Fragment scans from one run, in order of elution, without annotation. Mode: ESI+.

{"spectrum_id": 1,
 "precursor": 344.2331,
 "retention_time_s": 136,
 "data": [[91.0765, 4], [104.9970, 4], [105.0326, 4], [133.0865, 36], [135.0930, 5], [163.0762, 13], [177.1120, 26], [195.1188, 4], [221.1405, 8], [239.1494, 11], [244.8964, 4], [283.1775, 8], [286.9219, 4], [327.2017, 100], [328.2052, 17], [328.2523, 4], [344.2354, 3]]}

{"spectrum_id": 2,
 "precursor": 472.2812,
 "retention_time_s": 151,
 "data": [[99.0436, 5], [133.0795, 5], [155.0719, 5], [199.0916, 5], [217.1017, 6], [257.1258, 5], [261.1311, 10], [263.1354, 5], [297.2303, 6], [305.1666, 11], [338.1942, 4], [343.8390, 6], [367.1992, 4], [411.2212, 8], [415.9619, 6], [420.2100, 6], [432.1906, 5], [437.2602, 6], [455.2477, 100], [456.2475, 30], [457.2447, 6], [472.2770, 14]]}

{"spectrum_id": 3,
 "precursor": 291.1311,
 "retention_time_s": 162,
 "data": [[101.0620, 6], [109.1089, 5], [123.0382, 5], [123.1198, 6], [126.0495, 6], [130.0512, 5], [133.0819, 6], [138.0446, 5], [148.0539, 6], [161.0591, 5], [163.0240, 9], [172.0577, 5], [188.0715, 5], [189.0400, 5], [207.9450, 5], [208.0993, 10], [225.0937, 5], [230.1173, 7], [248.0013, 5], [251.0860, 11], [262.0433, 6], [272.1509, 6], [275.2493, 5], [277.0961, 5], [283.1445, 16], [284.1202, 6], [289.0340, 6], [291.1277, 100]]}

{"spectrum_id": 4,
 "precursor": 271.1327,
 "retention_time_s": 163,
 "data": [[112.0272, 3], [113.9630, 3], [124.9665, 3], [135.0500, 3], [145.0191, 3], [152.0601, 7], [174.9882, 4], [175.0960, 4], [183.0800, 4], [189.0423, 7], [202.0471, 3], [207.0563, 5], [211.0586, 3], [219.1086, 4], [231.0353, 3], [231.2378, 3], [233.0719, 8], [234.0772, 4], [250.1260, 3], [251.0792, 4], [263.1054, 3], [263.1483, 3], [271.1311, 100]]}

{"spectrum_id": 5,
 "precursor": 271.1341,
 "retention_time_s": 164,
 "data": [[97.9917, 46], [114.9733, 50], [117.9945, 40], [148.0617, 52], [154.0720, 46], [161.0689, 40], [166.0887, 50], [167.9206, 44], [169.0225, 54], [181.0358, 40], [186.0727, 50], [187.0312, 38], [189.0408, 84], [205.0923, 48], [207.0525, 86], [215.0558, 40], [227.0994, 54], [228.0982, 48], [230.9415, 38], [233.0704, 78], [241.1368, 50], [248.0142, 46], [249.0266, 42], [251.0714, 100], [251.2065, 48], [263.1455, 40], [264.1263, 60], [269.1648, 46]]}

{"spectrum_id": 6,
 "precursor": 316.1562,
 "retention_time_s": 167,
 "data": [[105.0339, 32], [127.0689, 32], [129.0555, 57], [133.0874, 35], [149.0603, 100], [175.0935, 38], [185.0789, 32], [186.0852, 82], [189.0406, 31], [197.1096, 35], [203.9734, 32], [216.9686, 40], [228.0714, 37], [230.1134, 100], [238.0964, 32], [241.1277, 32], [252.1299, 40], [256.0596, 35], [272.9653, 29], [274.1357, 26], [277.2190, 29], [283.1860, 40], [291.9176, 29], [295.1877, 38], [297.2407, 31], [305.1595, 28], [314.1546, 62]]}

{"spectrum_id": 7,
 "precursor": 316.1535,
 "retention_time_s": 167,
 "data": [[99.0436, 3], [105.0276, 2], [116.0311, 2], [133.0934, 2], [149.0590, 5], [161.0141, 2], [182.9887, 2], [186.0838, 3], [194.0983, 2], [196.9143, 2], [197.1110, 4], [208.1026, 2], [221.1396, 2], [230.1177, 3], [234.0764, 2], [235.9814, 2], [239.1161, 2], [248.0897, 3], [250.9381, 2], [252.1300, 2], [253.1380, 2], [274.1327, 2], [297.2269, 2], [305.1624, 5], [306.1535, 2], [313.1443, 2], [314.1424, 4], [316.1502, 100]]}

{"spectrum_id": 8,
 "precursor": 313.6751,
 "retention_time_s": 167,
 "data": [[99.0456, 25], [131.0349, 24], [138.0423, 22], [149.0589, 55], [160.0619, 29], [188.0797, 22], [189.0451, 27], [198.0850, 22], [199.0263, 23], [206.0630, 22], [208.1033, 59], [210.0807, 21], [217.1093, 21], [219.1253, 27], [230.1104, 69], [231.1080, 21], [233.0670, 52], [251.0773, 50], [252.1277, 60], [256.9066, 22], [263.1389, 23], [274.1411, 42], [277.0938, 35], [294.1605, 42], [295.1639, 23], [305.1575, 100], [305.7849, 23], [306.1648, 21]]}

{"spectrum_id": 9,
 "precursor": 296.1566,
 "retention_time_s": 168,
 "data": [[117.0936, 5], [120.0442, 6], [122.0632, 5], [144.0750, 5], [149.0863, 4], [162.0703, 4], [166.0940, 5], [168.9942, 4], [181.9654, 4], [198.0961, 6], [210.1210, 4], [211.9579, 6], [220.1208, 4], [232.1319, 4], [239.2371, 4], [257.2454, 7], [271.9545, 4], [275.2529, 10], [275.9626, 4], [285.1611, 10], [286.1446, 5], [291.1470, 5], [294.1461, 5], [294.2831, 4], [296.1525, 100]]}

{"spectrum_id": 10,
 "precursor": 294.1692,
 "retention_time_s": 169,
 "data": [[107.0708, 23], [144.0764, 34], [148.0588, 25], [166.0910, 26], [183.0815, 25], [189.0422, 45], [218.1034, 26], [221.0642, 23], [221.1381, 25], [227.1049, 24], [231.0549, 24], [233.0713, 62], [239.1467, 25], [240.1162, 24], [247.0885, 24], [249.1159, 50], [251.0749, 50], [254.9581, 25], [263.1032, 25], [273.0014, 21], [275.1672, 25], [277.0966, 66], [285.1592, 100]]}

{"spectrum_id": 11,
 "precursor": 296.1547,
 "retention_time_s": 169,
 "data": [[104.0356, 4], [111.0446, 3], [111.1158, 3], [133.0867, 5], [157.1250, 3], [163.0258, 3], [167.1461, 4], [177.1037, 3], [181.0493, 4], [186.0620, 3], [188.0060, 3], [189.0488, 4], [193.0664, 4], [202.7995, 3], [210.1152, 4], [239.2392, 8], [255.0648, 3], [255.2648, 3], [257.2506, 15], [265.0158, 3], [277.2786, 3], [285.1617, 9], [286.1539, 8], [293.1383, 5], [294.1494, 10], [296.1510, 100]]}

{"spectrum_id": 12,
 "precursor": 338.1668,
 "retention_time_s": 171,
 "data": [[129.0562, 2], [133.0847, 5], [177.1135, 4], [186.0856, 4], [188.1123, 2], [197.1095, 3], [208.1017, 3], [210.1210, 2], [217.1109, 2], [219.1224, 2], [228.0743, 2], [230.1125, 3], [233.0600, 2], [239.1528, 2], [252.1228, 4], [261.1281, 3], [263.1480, 3], [274.1389, 4], [303.1398, 2], [305.1577, 3], [327.1714, 28], [327.6743, 12], [328.1767, 5], [332.1708, 2], [335.1498, 3], [335.6568, 7], [336.1575, 5], [338.1630, 100]]}

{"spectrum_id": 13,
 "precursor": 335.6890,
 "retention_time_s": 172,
 "data": [[129.0578, 7], [133.0842, 26], [153.0866, 7], [177.1116, 9], [182.0711, 7], [186.0895, 14], [197.1134, 12], [207.0512, 10], [208.0996, 24], [219.1225, 11], [230.1130, 19], [243.1200, 12], [251.0766, 12], [252.1270, 16], [261.1287, 9], [277.0983, 15], [296.1515, 7], [305.1566, 25], [316.1810, 34], [316.6811, 30], [323.2717, 8], [324.6924, 10], [325.1941, 7], [327.1722, 100], [327.6747, 36], [328.1730, 16], [328.6823, 11], [331.1720, 11]]}

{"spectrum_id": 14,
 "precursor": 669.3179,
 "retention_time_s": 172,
 "data": [[260.9823, 8], [516.9835, 6], [557.9046, 7], [572.1100, 6], [628.7119, 6], [667.2822, 6], [669.3085, 100]]}

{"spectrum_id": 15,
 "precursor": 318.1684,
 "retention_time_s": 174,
 "data": [[100.9921, 7], [122.0677, 8], [133.0819, 6], [150.0662, 9], [166.0889, 6], [177.1038, 4], [188.1043, 5], [210.1124, 7], [219.1264, 6], [232.1281, 4], [237.0974, 5], [248.0897, 8], [259.1101, 5], [262.0467, 4], [263.9716, 6], [275.8867, 6], [285.1459, 6], [307.1747, 24], [307.6797, 6], [308.1779, 5], [310.2616, 8], [315.1613, 7], [315.6581, 19], [316.1516, 11], [316.6554, 6], [318.1661, 100]]}

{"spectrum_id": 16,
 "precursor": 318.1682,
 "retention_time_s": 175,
 "data": [[144.0765, 8], [166.0862, 8], [185.1071, 6], [188.1033, 5], [207.0229, 7], [210.1094, 7], [220.9754, 6], [229.1113, 8], [238.8915, 6], [239.1528, 7], [241.1400, 8], [254.1321, 7], [259.0620, 7], [262.0399, 7], [265.1549, 6], [279.2385, 6], [293.9080, 9], [305.9585, 9], [307.1721, 8], [307.6718, 16], [312.9005, 6], [315.6636, 7], [316.1582, 6], [318.1649, 100]]}

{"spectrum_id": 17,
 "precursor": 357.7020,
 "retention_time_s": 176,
 "data": [[133.0857, 11], [163.0782, 4], [177.1157, 8], [208.1000, 7], [219.1253, 7], [230.1125, 16], [240.1191, 4], [241.1307, 4], [243.1232, 5], [252.1256, 17], [261.1316, 6], [263.1496, 6], [274.1366, 8], [296.1522, 5], [303.1375, 5], [307.1765, 4], [318.1698, 4], [321.1198, 4], [338.1924, 28], [338.6964, 11], [339.1989, 4], [346.7074, 15], [347.1674, 5], [347.2112, 11], [349.1844, 100], [349.6860, 23], [350.1886, 15], [350.6827, 4]]}

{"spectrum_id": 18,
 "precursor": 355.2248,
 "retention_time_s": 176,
 "data": [[111.0466, 4], [133.0875, 8], [151.0981, 5], [189.0428, 9], [208.0998, 6], [219.1231, 5], [221.1401, 6], [230.1139, 8], [241.1337, 6], [252.1253, 11], [274.1420, 9], [285.1616, 5], [296.1548, 6], [305.1594, 11], [313.1414, 5], [331.1725, 4], [335.1537, 8], [335.6560, 5], [338.1930, 60], [338.6970, 26], [339.1970, 5], [346.7080, 25], [347.2087, 22], [347.7087, 6], [349.1849, 100], [349.6877, 37], [350.1838, 10], [351.1957, 4]]}

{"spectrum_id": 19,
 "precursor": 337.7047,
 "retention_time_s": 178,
 "data": [[133.0867, 10], [144.0764, 12], [166.0918, 8], [177.1134, 10], [188.1031, 13], [207.0538, 6], [210.1161, 11], [219.1235, 5], [221.1404, 11], [227.1043, 4], [232.1273, 10], [233.0719, 10], [241.1362, 12], [243.1169, 6], [251.0797, 11], [254.1430, 4], [265.1590, 6], [276.1568, 6], [285.1632, 5], [299.1701, 5], [318.1959, 19], [318.6962, 17], [321.1255, 4], [326.7123, 8], [327.2045, 6], [329.1871, 100], [329.6906, 42], [330.1868, 11]]}

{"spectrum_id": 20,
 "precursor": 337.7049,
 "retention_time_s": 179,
 "data": [[102.0698, 7], [124.0834, 8], [133.0868, 24], [144.0779, 9], [147.1070, 10], [166.0864, 10], [174.0662, 8], [177.1170, 11], [188.1067, 9], [201.0788, 7], [210.1173, 17], [232.1286, 18], [251.0762, 11], [254.1476, 7], [261.1299, 8], [271.1287, 9], [277.0952, 11], [283.1703, 14], [285.1598, 7], [301.8444, 8], [318.1964, 20], [319.1880, 8], [326.7094, 8], [327.2130, 20], [329.1880, 100], [329.6877, 32], [330.1922, 11], [330.6885, 9]]}

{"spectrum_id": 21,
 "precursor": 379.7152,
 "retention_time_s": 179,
 "data": [[99.0445, 4], [133.0855, 8], [177.1120, 3], [208.1002, 4], [219.1237, 4], [230.1128, 5], [233.0667, 4], [241.1355, 4], [252.1264, 9], [261.1380, 4], [274.1373, 10], [277.0964, 3], [296.1504, 5], [303.1440, 8], [305.1538, 5], [318.1664, 4], [327.1966, 3], [340.1805, 4], [347.1609, 3], [360.2056, 31], [360.7077, 14], [361.2134, 4], [368.7194, 12], [369.2219, 9], [370.2285, 4], [371.1978, 100], [371.6973, 45], [372.2036, 9]]}

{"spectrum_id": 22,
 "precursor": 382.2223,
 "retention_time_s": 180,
 "data": [[99.0424, 6], [133.0866, 16], [177.1108, 6], [208.1023, 4], [217.1082, 5], [230.1078, 5], [252.1283, 8], [274.1359, 9], [296.1522, 5], [303.1432, 5], [305.1560, 5], [318.1666, 6], [318.6673, 6], [327.1686, 4], [331.1681, 4], [340.1732, 4], [348.1747, 4], [349.1794, 5], [371.1982, 100], [371.6987, 63], [371.7547, 4], [372.2007, 15], [372.7054, 3], [375.1949, 4], [379.1762, 6], [379.6809, 15], [379.7091, 13], [380.2076, 10]]}

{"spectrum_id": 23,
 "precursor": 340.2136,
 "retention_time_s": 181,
 "data": [[102.0699, 8], [105.0324, 14], [122.0654, 9], [124.0826, 20], [133.0856, 75], [146.0910, 10], [155.0996, 36], [163.0736, 16], [164.1066, 9], [174.0638, 11], [175.0981, 19], [177.1119, 85], [195.1217, 12], [197.1068, 9], [199.1246, 65], [208.1257, 11], [221.1398, 58], [222.1425, 9], [243.1550, 26], [264.8994, 8], [299.8687, 10], [318.7125, 9], [323.2432, 9], [327.2035, 8], [329.1824, 9], [329.6912, 8], [338.1089, 19], [340.2087, 100]]}

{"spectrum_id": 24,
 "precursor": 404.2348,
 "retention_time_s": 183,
 "data": [[76.0803, 11], [99.0466, 20], [122.0588, 12], [129.0555, 16], [133.0879, 23], [173.0788, 10], [180.9129, 11], [187.0884, 14], [207.7701, 10], [208.1027, 11], [213.0185, 10], [225.0399, 10], [230.1136, 18], [241.1418, 17], [248.0551, 10], [252.1298, 23], [263.1483, 18], [285.1606, 12], [305.1543, 10], [347.1667, 12], [350.1781, 11], [393.2106, 100], [393.7104, 82], [394.2201, 32], [394.7118, 15], [401.1831, 13], [401.7238, 47], [402.2209, 12]]}

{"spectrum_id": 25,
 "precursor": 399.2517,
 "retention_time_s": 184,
 "data": [[99.0444, 4], [111.0450, 3], [133.0858, 10], [155.0682, 3], [177.1114, 5], [197.1122, 3], [230.1126, 4], [241.1376, 4], [252.1247, 6], [261.1310, 3], [263.1448, 3], [274.1407, 6], [296.1519, 6], [305.1573, 4], [318.1711, 4], [331.1716, 3], [349.1776, 5], [360.2028, 3], [382.2202, 49], [382.7210, 21], [383.2224, 4], [390.7328, 54], [391.2327, 22], [391.7346, 11], [392.2389, 3], [393.2108, 100], [393.7125, 49], [394.2138, 8]]}

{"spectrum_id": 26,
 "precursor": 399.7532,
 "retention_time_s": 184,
 "data": [[99.0437, 6], [111.0453, 4], [133.0863, 11], [155.0704, 5], [177.1102, 4], [199.0944, 3], [219.1238, 5], [230.1125, 8], [241.1351, 4], [252.1280, 10], [261.1330, 4], [263.1487, 6], [274.1404, 9], [305.1578, 7], [318.1615, 6], [331.1728, 4], [347.1629, 4], [349.1857, 5], [371.2040, 4], [375.1975, 4], [382.2213, 50], [382.7212, 20], [383.2253, 4], [390.7346, 66], [391.2328, 32], [393.2104, 100], [393.7132, 49], [394.2134, 14]]}

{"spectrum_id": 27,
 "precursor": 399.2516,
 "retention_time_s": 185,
 "data": [[99.0470, 7], [111.0480, 6], [131.0733, 3], [133.0852, 12], [175.0986, 4], [177.1127, 10], [241.1344, 8], [252.1261, 3], [263.1514, 4], [274.1389, 5], [305.1580, 5], [306.1614, 4], [318.1657, 6], [337.6981, 4], [347.1654, 4], [349.1873, 5], [360.2037, 4], [375.1997, 7], [381.7316, 4], [382.2203, 40], [382.7207, 24], [390.7323, 74], [391.2329, 22], [391.7371, 12], [392.2325, 6], [393.2113, 100], [393.7123, 33], [394.2120, 6]]}

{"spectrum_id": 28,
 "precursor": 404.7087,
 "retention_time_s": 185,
 "data": [[133.0869, 15], [134.0905, 17], [174.0872, 16], [197.1261, 14], [199.0905, 15], [206.0883, 21], [222.1442, 15], [250.1133, 19], [252.1296, 17], [255.0359, 15], [287.1474, 15], [317.1594, 17], [318.9571, 15], [349.1754, 14], [366.7974, 16], [371.6951, 15], [374.2176, 17], [375.1990, 24], [393.2090, 82], [393.7124, 100], [394.2164, 27], [395.4817, 14], [398.2363, 16], [401.7201, 18], [402.1866, 17], [402.2255, 58], [402.7213, 17], [403.1871, 17]]}

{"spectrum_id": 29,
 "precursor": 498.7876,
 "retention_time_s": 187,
 "data": [[111.0479, 24], [113.0580, 25], [119.0725, 23], [133.0860, 60], [152.1067, 27], [177.1142, 56], [232.1366, 29], [239.1516, 23], [275.1473, 23], [293.8671, 25], [316.1819, 27], [327.1740, 26], [327.2023, 27], [331.1730, 44], [338.6825, 26], [371.1895, 24], [404.2260, 29], [404.7338, 26], [426.2387, 31], [454.2383, 43], [457.2560, 24], [479.2761, 38], [479.7688, 42], [480.2779, 26], [487.7917, 60], [488.7840, 55], [490.2700, 100], [496.3083, 41]]}

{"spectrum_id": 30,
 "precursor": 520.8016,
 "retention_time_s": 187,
 "data": [[113.0586, 7], [133.0843, 15], [160.0544, 7], [177.1175, 7], [210.0836, 8], [261.1320, 8], [287.1491, 9], [305.1515, 10], [331.1740, 15], [338.1891, 7], [349.1865, 12], [393.2164, 27], [438.2348, 14], [463.2556, 8], [479.7769, 7], [498.7511, 10], [501.2944, 20], [501.7852, 13], [509.8053, 57], [510.3103, 14], [510.8108, 13], [512.2841, 100], [512.7843, 28], [513.2848, 29], [513.7874, 10], [518.3245, 24], [518.8265, 12], [520.7940, 71]]}

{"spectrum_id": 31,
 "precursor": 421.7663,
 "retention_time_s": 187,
 "data": [[133.0840, 8], [177.1108, 4], [208.0988, 3], [221.1373, 3], [230.1167, 7], [261.1344, 4], [274.1426, 5], [296.1541, 4], [303.1387, 4], [305.1592, 3], [331.1778, 5], [340.1742, 5], [349.1831, 5], [375.2010, 4], [376.1980, 3], [391.1916, 8], [394.2129, 4], [401.1917, 4], [404.2356, 33], [404.7369, 21], [405.2361, 5], [412.7456, 61], [413.2473, 31], [413.7494, 9], [415.2246, 100], [415.7242, 41], [416.2286, 14], [419.2241, 5]]}

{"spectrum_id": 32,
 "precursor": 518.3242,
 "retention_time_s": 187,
 "data": [[102.0679, 8], [113.0586, 7], [133.0852, 9], [155.0659, 7], [173.0790, 9], [233.0768, 7], [273.1165, 8], [280.7224, 7], [426.6620, 7], [433.2010, 10], [461.2102, 7], [468.2649, 7], [481.2688, 13], [492.8084, 7], [498.2426, 11], [498.7612, 12], [501.2903, 22], [501.8020, 22], [502.2933, 12], [502.7978, 7], [509.8067, 64], [509.9919, 13], [510.3053, 28], [510.7990, 12], [512.2827, 100], [512.7831, 47], [513.2893, 20], [513.7803, 7]]}

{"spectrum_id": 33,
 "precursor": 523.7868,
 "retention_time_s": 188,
 "data": [[111.0467, 11], [221.1352, 15], [250.1419, 25], [283.1494, 14], [349.1819, 16], [391.2257, 11], [393.2123, 27], [426.2309, 11], [438.2520, 10], [441.4863, 13], [445.7239, 11], [459.2223, 12], [459.7426, 13], [465.1124, 10], [465.1467, 14], [490.2672, 16], [500.2021, 10], [512.2832, 100], [512.7816, 83], [513.2830, 40], [513.7911, 23], [520.2682, 15], [520.7864, 91], [521.1828, 15], [521.2943, 35], [521.7657, 25], [521.8041, 16], [522.2791, 11]]}

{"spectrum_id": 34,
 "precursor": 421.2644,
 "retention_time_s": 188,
 "data": [[89.0577, 4], [99.0448, 6], [133.0893, 10], [175.0988, 5], [177.1131, 8], [233.0746, 4], [252.1265, 11], [263.1554, 4], [274.1396, 4], [285.1589, 6], [293.6807, 4], [296.1564, 4], [305.1595, 4], [337.6938, 4], [382.2166, 5], [391.1980, 10], [393.2101, 5], [404.2320, 53], [404.7376, 16], [405.2408, 7], [412.7469, 81], [413.2499, 36], [413.7478, 8], [414.2534, 5], [415.2240, 100], [415.7250, 44], [416.2284, 9], [421.2601, 27]]}

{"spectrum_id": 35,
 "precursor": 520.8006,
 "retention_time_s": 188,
 "data": [[133.0850, 12], [177.1138, 12], [179.0725, 6], [199.1026, 5], [243.1237, 8], [283.1769, 7], [294.1672, 6], [305.6735, 6], [349.1843, 8], [350.1870, 7], [393.2080, 15], [419.2233, 8], [498.2513, 7], [501.2868, 22], [501.7874, 22], [503.2810, 8], [509.8057, 33], [510.3052, 20], [510.8096, 15], [511.3073, 8], [512.2821, 100], [512.7830, 37], [513.2903, 18], [514.2774, 6], [515.2040, 6], [518.3203, 17], [518.8295, 10], [519.2971, 8]]}

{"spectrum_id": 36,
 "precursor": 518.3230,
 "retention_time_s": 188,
 "data": [[133.0842, 9], [189.0543, 9], [213.1173, 8], [217.1004, 12], [247.1042, 8], [277.0915, 10], [305.1538, 13], [316.6890, 9], [349.1783, 14], [349.6812, 9], [360.2175, 9], [394.2159, 9], [437.2306, 17], [483.2468, 9], [485.1805, 9], [498.7480, 16], [501.2914, 36], [501.7901, 14], [502.2925, 11], [509.8013, 80], [510.3070, 64], [510.8099, 24], [512.2796, 100], [512.6575, 12], [512.7831, 67], [513.2836, 19], [513.7791, 16], [518.3162, 59]]}

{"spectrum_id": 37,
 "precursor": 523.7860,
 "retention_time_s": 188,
 "data": [[95.0472, 19], [133.0878, 22], [195.1300, 31], [217.1050, 44], [233.0858, 20], [243.1273, 20], [244.1317, 20], [250.1387, 19], [282.0663, 20], [375.2010, 28], [393.0878, 22], [393.2067, 31], [415.2505, 25], [437.2360, 42], [442.9452, 21], [470.2803, 19], [503.7743, 30], [504.8548, 22], [511.0068, 20], [512.1895, 20], [512.2816, 100], [512.7856, 46], [513.2833, 55], [513.7806, 44], [520.2668, 20], [520.7972, 100], [521.2946, 81], [521.7916, 53]]}

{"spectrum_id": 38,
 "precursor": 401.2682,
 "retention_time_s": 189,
 "data": [[133.0856, 24], [166.0913, 7], [177.1113, 11], [183.0773, 8], [210.1142, 11], [219.1233, 10], [232.1275, 11], [240.1099, 8], [261.1300, 9], [274.1818, 7], [276.1538, 12], [287.1845, 10], [382.2228, 19], [382.7169, 14], [384.2370, 30], [384.7342, 24], [390.7346, 11], [391.2239, 18], [391.7406, 11], [392.7515, 100], [393.2078, 17], [393.2471, 24], [393.7084, 12], [393.7475, 22], [395.2263, 84], [395.7338, 45], [396.2338, 11], [401.2646, 23]]}

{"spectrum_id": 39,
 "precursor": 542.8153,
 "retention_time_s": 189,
 "data": [[133.0835, 15], [155.0707, 8], [163.9002, 11], [195.1221, 15], [208.1055, 6], [287.1480, 6], [305.1462, 6], [309.1941, 5], [349.1764, 8], [393.2136, 10], [458.2385, 5], [490.8546, 5], [492.2828, 5], [495.9553, 5], [520.2719, 7], [521.2491, 5], [523.3044, 21], [523.8096, 9], [524.3173, 7], [531.8145, 49], [532.3179, 30], [532.8268, 8], [534.2953, 100], [534.7950, 41], [535.2984, 11], [535.7990, 6], [540.3309, 24], [540.8302, 18]]}

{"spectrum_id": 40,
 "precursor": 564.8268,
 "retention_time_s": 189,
 "data": [[133.0795, 8], [305.1578, 16], [309.2128, 12], [349.1851, 15], [393.2055, 14], [437.2343, 15], [438.7413, 9], [467.2711, 9], [473.9995, 8], [478.7814, 13], [479.2514, 8], [489.2482, 8], [490.7137, 7], [503.2434, 11], [516.8477, 8], [545.3107, 13], [546.3258, 9], [546.5004, 7], [553.8273, 23], [554.3304, 19], [554.8282, 12], [555.3313, 14], [556.3120, 44], [556.8076, 21], [557.3130, 13], [562.3403, 54], [562.8393, 17], [564.8204, 100]]}

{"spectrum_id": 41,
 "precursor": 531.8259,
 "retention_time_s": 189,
 "data": [[129.0509, 11], [133.0848, 17], [137.0619, 11], [195.1197, 15], [227.1294, 10], [287.1431, 15], [300.1956, 12], [305.1577, 15], [309.2082, 10], [327.1401, 11], [331.1743, 16], [338.1983, 13], [362.1820, 10], [370.1789, 11], [371.1588, 10], [413.7306, 10], [437.2411, 16], [449.7662, 10], [459.2402, 12], [476.2963, 10], [479.7825, 11], [495.7959, 11], [498.7442, 11], [523.3014, 84], [523.8066, 55], [524.3108, 11], [528.7805, 11], [531.8181, 100]]}

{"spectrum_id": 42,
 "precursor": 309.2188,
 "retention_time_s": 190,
 "data": [[126.0524, 9], [136.0708, 3], [182.2148, 4], [184.1697, 13], [190.1108, 3], [206.1519, 44], [207.1515, 2], [208.1600, 3], [214.0702, 4], [224.1630, 3], [251.2098, 36], [252.2145, 12], [265.2247, 5], [267.0326, 3], [306.2019, 3], [309.2154, 100]]}

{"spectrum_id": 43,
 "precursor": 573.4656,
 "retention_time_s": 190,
 "data": [[127.1132, 4], [128.1175, 2], [184.1694, 68], [185.1728, 10], [287.2332, 100], [288.2360, 18], [289.2389, 3], [573.4584, 13]]}

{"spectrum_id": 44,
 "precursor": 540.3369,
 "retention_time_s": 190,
 "data": [[133.0860, 11], [151.0932, 7], [177.1074, 5], [217.1035, 10], [248.1019, 6], [261.1309, 6], [305.1605, 9], [331.1747, 7], [343.1977, 6], [349.1803, 8], [393.2065, 9], [394.2119, 6], [419.2282, 8], [490.7658, 8], [509.9993, 8], [520.2653, 9], [523.3042, 11], [523.8013, 11], [525.2905, 7], [531.8190, 100], [532.3184, 40], [532.8217, 18], [533.3171, 7], [534.2946, 72], [534.7964, 46], [535.1204, 6], [535.2940, 14], [540.3315, 34]]}

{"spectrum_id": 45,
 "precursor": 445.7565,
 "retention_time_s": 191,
 "data": [[129.0554, 4], [133.0879, 8], [155.0714, 9], [177.1136, 5], [263.1489, 8], [274.1396, 5], [296.1535, 7], [318.1671, 8], [337.7013, 6], [349.1847, 8], [384.2008, 5], [391.1939, 8], [393.2097, 7], [426.2447, 17], [426.7484, 9], [427.2425, 6], [434.7589, 50], [435.2156, 7], [435.2581, 29], [435.7620, 20], [436.2602, 6], [437.2365, 100], [437.7385, 50], [438.2419, 21], [438.7408, 4], [439.2454, 4], [443.2731, 16], [443.7731, 9]]}

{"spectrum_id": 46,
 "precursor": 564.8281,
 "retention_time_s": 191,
 "data": [[131.0688, 10], [133.0841, 16], [177.1143, 10], [217.1002, 12], [263.0644, 12], [283.1782, 16], [309.2080, 16], [333.1511, 10], [349.1814, 21], [393.2114, 14], [433.1457, 11], [446.2314, 10], [500.6107, 10], [515.1721, 10], [522.2630, 10], [525.2838, 17], [534.2986, 18], [545.8189, 15], [546.8118, 16], [553.8240, 39], [554.3273, 21], [556.3094, 55], [556.8098, 29], [557.3127, 16], [558.8533, 10], [562.3471, 51], [562.8448, 37], [564.8217, 100]]}

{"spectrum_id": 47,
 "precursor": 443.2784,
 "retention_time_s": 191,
 "data": [[99.0429, 6], [133.0838, 16], [177.1125, 11], [187.0993, 5], [221.1412, 4], [252.1327, 6], [263.1459, 6], [274.1416, 8], [277.0995, 5], [305.1551, 8], [315.6841, 9], [318.1681, 5], [333.1981, 4], [340.1815, 9], [349.1805, 5], [375.2002, 6], [382.2081, 4], [426.2462, 29], [426.2999, 5], [426.7467, 9], [434.7587, 98], [435.2602, 50], [435.7592, 15], [436.7557, 6], [437.2357, 100], [437.7384, 57], [438.2386, 9], [443.2735, 71]]}

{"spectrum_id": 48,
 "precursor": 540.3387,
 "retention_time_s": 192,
 "data": [[111.0477, 14], [131.0697, 15], [155.0736, 10], [177.1110, 10], [243.1261, 13], [305.1561, 14], [345.1930, 10], [349.1820, 12], [393.2065, 23], [393.3712, 10], [437.2373, 21], [438.2431, 15], [476.4132, 12], [481.2648, 21], [498.9881, 11], [503.2351, 14], [509.9943, 13], [520.2636, 12], [523.3073, 40], [523.7999, 18], [524.3170, 13], [531.8176, 56], [532.3199, 44], [532.8246, 14], [534.2938, 100], [534.7985, 47], [535.2985, 17], [535.7934, 12]]}

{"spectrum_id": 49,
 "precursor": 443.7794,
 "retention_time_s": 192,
 "data": [[100.0531, 11], [111.0424, 8], [133.0851, 22], [239.1003, 6], [274.1341, 6], [285.1684, 6], [294.1805, 6], [296.1494, 9], [303.1894, 7], [305.1555, 7], [317.6588, 6], [318.1690, 7], [340.1784, 6], [347.1660, 6], [369.0855, 7], [393.2098, 6], [394.2076, 9], [395.8276, 6], [419.2186, 8], [426.2435, 23], [426.7479, 20], [434.7554, 67], [435.2596, 50], [435.7604, 14], [437.2368, 100], [437.7368, 49], [438.2455, 14], [443.7773, 15]]}

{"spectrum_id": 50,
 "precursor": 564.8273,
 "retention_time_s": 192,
 "data": [[113.0583, 9], [127.0732, 10], [133.0862, 20], [173.0807, 7], [177.1096, 15], [199.0941, 12], [261.1319, 10], [349.1788, 11], [373.1740, 9], [393.2084, 20], [415.2003, 9], [473.2333, 7], [477.2241, 11], [481.7788, 7], [514.2946, 8], [542.2751, 12], [545.8242, 9], [553.8303, 43], [554.3311, 38], [554.8318, 19], [556.3074, 100], [556.8107, 53], [557.3030, 23], [557.8032, 10], [558.3267, 11], [562.3447, 48], [562.8514, 27]]}

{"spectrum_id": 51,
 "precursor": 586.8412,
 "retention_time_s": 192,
 "data": [[107.0748, 18], [133.0851, 39], [217.1098, 26], [288.1454, 19], [293.0324, 20], [331.1689, 20], [349.1911, 24], [371.2314, 20], [393.2087, 24], [437.2332, 24], [451.9358, 20], [461.7646, 16], [467.2321, 16], [481.2679, 18], [545.2853, 26], [547.2765, 18], [558.3032, 18], [564.7906, 16], [567.3311, 33], [575.8420, 66], [576.3423, 68], [576.8448, 30], [577.3527, 28], [578.3256, 70], [578.8203, 99], [579.3231, 27], [584.3560, 100], [584.8572, 53]]}

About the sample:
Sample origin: Homo sapiens
Acquired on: maXis
Preparation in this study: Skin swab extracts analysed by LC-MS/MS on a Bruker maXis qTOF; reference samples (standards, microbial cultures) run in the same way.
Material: skin swab
Title: Topobiographical molecular analysis of human skin
Repository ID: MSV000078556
